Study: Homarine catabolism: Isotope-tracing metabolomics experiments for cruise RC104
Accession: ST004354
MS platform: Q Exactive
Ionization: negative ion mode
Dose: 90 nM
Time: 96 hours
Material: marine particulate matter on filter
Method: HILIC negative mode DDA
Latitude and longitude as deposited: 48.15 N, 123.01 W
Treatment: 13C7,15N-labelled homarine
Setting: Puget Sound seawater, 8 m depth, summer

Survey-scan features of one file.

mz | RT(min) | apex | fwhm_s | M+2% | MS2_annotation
61.987 | 0.06 | 3.1e6 | 6 | - |
105.988 | 0.11 | 1.9e5 | 22 | - |
84.950 | 0.15 | 1.1e6 | 83 | - |
167.931 | 0.17 | 2.0e5 | 56 | - |
82.953 | 0.20 | 2.8e6 | 94 | - |
61.000 | 0.25 | 1.3e5 | 12 | - |
214.081 | 0.58 | 1.6e5 | 40 | - |
61.001 | 0.58 | 1.3e5 | 19 | - |
61.995 | 0.61 | 1.6e6 | 5 | - |
106.040 | 0.61 | 1.3e6 | 8 | - |
83.024 | 0.61 | 4.2e5 | 8 | - |
107.035 | 0.61 | 2.2e5 | 7 | - |
92.024 | 0.61 | 1.2e5 | 5 | - |
61.995 | 0.85 | 1.5e6 | 5 | - |
162.959 | 0.87 | 1.3e5 | 86 | - |
61.987 | 0.89 | 2.7e6 | 15 | - |
214.081 | 1.01 | 1.3e5 | 7 | - |
61.987 | 1.07 | 1.4e6 | 14 | - |
61.017 | 1.07 | 1.3e5 | 10 | - |
61.000 | 1.07 | 1.2e5 | 14 | - |
106.040 | 1.20 | 1.3e6 | 8 | 1 |
107.035 | 1.20 | 2.4e5 | 8 | - |
91.029 | 1.20 | 1.4e5 | 9 | - |
214.081 | 1.20 | 1.3e5 | 16 | - |
132.055 | 1.20 | 1.2e5 | 8 | - |
80.010 | 1.23 | 1.2e5 | 223 | - |
100.984 | 1.25 | 2.7e5 | 288 | - |
122.966 | 1.27 | 1.5e5 | 90 | - |
351.044 | 1.33 | 1.5e5 | 15 | - |
61.995 | 1.38 | 1.6e6 | 5 | - |
61.987 | 1.40 | 1.1e6 | 5 | - |
81.044 | 1.44 | 3.8e5 | 99 | - |
61.987 | 1.48 | 1.1e6 | 20 | - |
223.019 | 1.50 | 4.4e5 | 9 | - | C6H5F6O2-
214.081 | 1.50 | 1.4e5 | 10 | - |
214.079 | 1.55 | 1.5e5 | 43 | - |
61.001 | 1.55 | 1.3e5 | 17 | - |
449.202 | 1.57 | 4.1e5 | 15 | - | C20H33O11-
157.122 | 1.60 | 2.1e5 | 14 | - |
143.107 | 1.67 | 2.6e5 | 16 | - |
222.091 | 1.74 | 2.8e5 | 16 | - |
351.217 | 1.76 | 6.0e5 | 19 | 3 |
61.017 | 1.76 | 1.3e5 | 9 | - |
223.133 | 1.76 | 1.3e5 | 15 | - |
243.171 | 1.81 | 2.2e5 | 15 | - |
279.160 | 1.81 | 1.5e5 | 32 | - |
106.040 | 1.82 | 1.2e6 | 10 | - |
107.035 | 1.82 | 6.3e5 | 5 | - |
109.039 | 1.82 | 2.8e5 | 5 | - |
132.055 | 1.82 | 2.7e5 | 5 | - |
133.051 | 1.82 | 1.6e5 | 6 | - |
148.050 | 1.82 | 1.3e5 | 6 | - |
121.051 | 1.82 | 1.2e5 | 6 | - |
145.051 | 1.82 | 1.2e5 | 4 | - |
134.035 | 1.82 | 1.2e5 | 5 | - |
129.091 | 1.85 | 2.0e5 | 16 | - |
185.027 | 1.87 | 1.2e7 | 20 | 4 | C8H9O3S-
207.011 | 1.87 | 7.0e5 | 21 | - |
61.987 | 1.89 | 1.2e6 | 20 | - |
365.196 | 1.89 | 1.4e5 | 24 | - |
214.081 | 1.89 | 1.3e5 | 42 | - |
61.995 | 1.92 | 2.1e6 | 67 | - |
325.202 | 1.92 | 3.0e5 | 17 | - |
323.186 | 1.92 | 2.5e5 | 15 | - |
61.000 | 1.92 | 1.7e5 | 15 | - |
62.996 | 1.94 | 2.0e6 | 154 | - |
125.023 | 1.99 | 1.3e5 | 21 | - | C6H5O3-
144.044 | 1.99 | 1.2e5 | 26 | - |
197.117 | 2.03 | 2.2e5 | 12 | - |
61.017 | 2.03 | 1.6e5 | 11 | - |
199.006 | 2.03 | 1.3e5 | 19 | - |
209.083 | 2.05 | 3.0e5 | 13 | - |
229.155 | 2.05 | 1.7e5 | 18 | - |
129.054 | 2.05 | 1.6e5 | 22 | - |
195.102 | 2.05 | 1.3e5 | 34 | - | C11H15O3-
171.102 | 2.07 | 1.6e5 | 25 | - | C9H15O3-
107.035 | 2.12 | 1.5e5 | 10 | - |
115.075 | 2.14 | 2.8e6 | 11 | - |
171.011 | 2.16 | 3.0e5 | 18 | 6 |
208.075 | 2.16 | 1.7e5 | 11 | - |
301.202 | 2.16 | 1.7e5 | 14 | - |
61.017 | 2.16 | 1.5e5 | 7 | - |
299.186 | 2.19 | 2.0e5 | 12 | - |
367.212 | 2.19 | 1.5e5 | 23 | - |
215.083 | 2.28 | 1.2e6 | 11 | - |
106.040 | 2.28 | 1.1e6 | 5 | 1 |
131.070 | 2.28 | 6.2e5 | 8 | - |
183.102 | 2.28 | 5.9e5 | 8 | - |
161.081 | 2.28 | 3.9e5 | 11 | - |
83.024 | 2.28 | 3.4e5 | 5 | - |
91.021 | 2.28 | 2.6e5 | 16 | - |
82.040 | 2.28 | 1.3e5 | 5 | - |
297.170 | 2.30 | 8.0e5 | 11 | - |
193.086 | 2.30 | 6.5e5 | 8 | - | C11H13O3-
181.086 | 2.30 | 1.7e5 | 9 | - |
149.096 | 2.30 | 1.5e5 | 8 | - |
173.117 | 2.32 | 1.3e5 | 8 | - |
155.070 | 2.35 | 1.9e6 | 7 | - |
115.039 | 2.37 | 7.7e5 | 5 | - |
196.075 | 2.37 | 2.6e5 | 5 | - |
391.160 | 2.37 | 2.2e5 | 7 | - |
497.169 | 2.37 | 1.6e5 | 8 | - |
185.081 | 2.37 | 1.5e5 | 7 | - |
293.150 | 2.37 | 1.5e5 | 6 | - |
233.102 | 2.39 | 6.7e6 | 5 | 3 |
101.059 | 2.39 | 1.4e6 | 5 | - |
202.075 | 2.39 | 1.1e6 | 5 | - |
261.134 | 2.39 | 6.7e5 | 5 | - | C12H21O6-
201.124 | 2.39 | 6.6e5 | 5 | - |
195.067 | 2.39 | 4.6e5 | 5 | - |
141.054 | 2.39 | 3.6e5 | 5 | - |
169.086 | 2.39 | 3.0e5 | 5 | - | C9H13O3-
159.102 | 2.39 | 2.7e5 | 5 | - |
201.067 | 2.39 | 2.4e5 | 9 | - |
231.134 | 2.39 | 1.2e5 | 7 | - |
533.260 | 2.39 | 1.2e5 | 7 | - |
227.092 | 2.39 | 1.2e5 | 5 | - |
455.122 | 2.39 | 1.2e5 | 5 | - |
171.065 | 2.39 | 1.2e5 | 5 | - |
61.987 | 2.41 | 3.1e6 | 5 | - |
157.086 | 2.41 | 1.3e6 | 8 | - | C8H13O3-
96.959 | 2.46 | 4.4e5 | 174 | - |
121.028 | 2.46 | 1.3e5 | 30 | - |
106.040 | 2.50 | 1.0e6 | 12 | - |
132.055 | 2.50 | 1.4e5 | 12 | - |
214.081 | 2.50 | 1.3e5 | 16 | - |
61.001 | 2.53 | 1.2e5 | 11 | - |
61.995 | 2.57 | 1.4e6 | 9 | - |
61.987 | 2.66 | 1.6e6 | 13 | - |
107.035 | 2.68 | 2.5e5 | 21 | - |
91.029 | 2.68 | 1.5e5 | 48 | - |
61.001 | 2.70 | 1.2e5 | 20 | - |
214.081 | 2.73 | 1.3e5 | 8 | - |
61.995 | 2.77 | 1.4e6 | 5 | - |
113.023 | 2.79 | 1.3e5 | 33 | - |
125.034 | 2.90 | 2.3e5 | 34 | - |
214.081 | 2.92 | 1.2e5 | 15 | - |
61.987 | 2.96 | 7.7e5 | 16 | - |
61.987 | 3.08 | 8.2e5 | 9 | - |
83.024 | 3.08 | 3.8e5 | 10 | - |
82.040 | 3.08 | 1.2e5 | 9 | - |
106.040 | 3.10 | 1.0e6 | 17 | - |
81.044 | 3.10 | 3.5e5 | 55 | - |
109.039 | 3.10 | 1.8e5 | 49 | - |
214.080 | 3.14 | 1.3e5 | 6 | - |
106.040 | 3.29 | 1.2e6 | 5 | - |
83.024 | 3.29 | 4.0e5 | 5 | - |
107.035 | 3.29 | 2.0e5 | 5 | - |
91.029 | 3.29 | 1.8e5 | 5 | - |
61.000 | 3.35 | 1.2e5 | 14 | - |
61.995 | 3.44 | 1.7e6 | 53 | - |
143.070 | 3.44 | 1.4e5 | 21 | - |
106.040 | 3.46 | 1.0e6 | 6 | - |
61.987 | 3.46 | 7.9e5 | 22 | - |
107.035 | 3.46 | 1.9e5 | 6 | - |
61.995 | 3.56 | 1.5e6 | 5 | - |
87.044 | 3.56 | 1.6e5 | 59 | - |
233.066 | 3.59 | 4.6e5 | 36 | - | C9H13O7-
116.927 | 3.61 | 6.5e5 | 116 | - |
106.040 | 3.65 | 8.7e5 | 8 | - |
107.035 | 3.65 | 1.7e5 | 7 | - |
214.080 | 3.65 | 1.2e5 | 24 | - |
61.000 | 3.68 | 1.3e5 | 11 | - |
93.044 | 3.70 | 1.3e5 | 24 | - |
61.987 | 3.72 | 7.6e5 | 13 | - |
137.034 | 3.72 | 4.1e5 | 28 | - |
61.017 | 3.74 | 1.3e5 | 10 | - |
214.081 | 3.82 | 1.3e5 | 20 | - |
61.987 | 3.84 | 7.8e5 | 8 | - |
61.995 | 3.91 | 1.6e6 | 23 | - |
61.987 | 3.91 | 9.0e5 | 5 | - |
110.974 | 3.91 | 5.4e5 | 24 | - |
106.040 | 3.93 | 1.1e6 | 13 | - |
61.000 | 3.93 | 1.3e5 | 6 | - |
84.950 | 3.99 | 8.1e5 | 48 | - |
122.023 | 3.99 | 4.2e5 | 28 | - |
143.070 | 4.09 | 6.2e5 | 31 | - | C7H11O3-
111.019 | 4.10 | 1.4e5 | 20 | - |
61.017 | 4.13 | 1.2e5 | 7 | - |
61.987 | 4.15 | 9.0e5 | 15 | - |
61.001 | 4.18 | 1.4e5 | 7 | - |
214.081 | 4.22 | 1.3e5 | 13 | - |
61.017 | 4.29 | 1.2e5 | 10 | - |
87.007 | 4.32 | 7.2e5 | 27 | - |
81.044 | 4.39 | 3.5e5 | 63 | - |
61.000 | 4.46 | 1.2e5 | 9 | - |
61.987 | 4.63 | 8.8e5 | 17 | - |
207.088 | 4.65 | 1.4e5 | 29 | - |
214.081 | 4.67 | 1.3e5 | 14 | - |
126.904 | 4.87 | 2.0e6 | 17 | - |
61.995 | 4.96 | 2.0e6 | 60 | - |
61.000 | 4.96 | 1.6e5 | 6 | - |
214.081 | 4.96 | 1.3e5 | 10 | - |
61.995 | 5.02 | 2.0e6 | 5 | - |
61.987 | 5.06 | 2.5e7 | 36 | 1 |
209.948 | 5.06 | 9.7e5 | 44 | 14 |
146.965 | 5.06 | 7.3e5 | 67 | - |
61.001 | 5.06 | 1.8e5 | 15 | - |
197.042 | 5.10 | 3.1e5 | 30 | - |
62.996 | 5.12 | 2.0e6 | 304 | - |
